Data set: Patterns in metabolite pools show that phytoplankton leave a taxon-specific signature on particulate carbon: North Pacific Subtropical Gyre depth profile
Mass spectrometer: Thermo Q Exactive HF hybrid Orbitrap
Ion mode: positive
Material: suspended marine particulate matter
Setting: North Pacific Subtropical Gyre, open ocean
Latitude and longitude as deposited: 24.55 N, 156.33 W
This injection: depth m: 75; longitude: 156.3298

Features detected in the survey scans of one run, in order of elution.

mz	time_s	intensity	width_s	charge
183.174	473	3.9e4	8	-
188.564	473	1.4e5	10	-
156.991	474	1.6e5	4	-
433.223	474	4.8e4	3	-
265.104	475	5.4e4	13	-
255.159	475	3.6e5	3	1
95.050	475	2.4e5	6	-
272.186	475	7.9e4	3	-
322.243	475	6.5e4	3	1
305.192	475	5.3e4	256	-
300.217	476	1.3e5	3	1
375.290	476	5.8e4	4	-
195.138	476	4.4e4	4	-
340.253	476	4.1e4	4	-
260.122	476	4.3e4	3	-
289.249	477	5.6e5	3	1
266.173	477	3.4e5	2	1
250.199	477	1.6e5	2	1
180.175	477	8.1e4	2	-
131.035	477	7.7e4	4	-
245.175	477	5.7e4	2	-
182.599	477	5.1e4	2	-
203.112	477	5.1e4	2	-
163.148	477	4.5e4	3	-
181.159	477	4.4e4	2	-
216.096	477	5.6e4	6	-
358.175	478	1.9e5	2	1
156.991	478	1.7e5	2	-
470.333	478	1.1e5	6	1
236.086	478	7.1e4	2	-
278.129	479	2.4e5	3	1
319.139	479	1.5e5	3	1
364.197	479	1.0e5	3	-
341.121	479	9.7e4	3	-
231.159	479	6.5e4	2	-
325.147	479	4.1e4	2	-
196.597	479	7.0e4	2	-
131.035	479	8.9e4	4	-
269.147	479	6.4e4	3	-
247.165	479	4.4e4	4	-
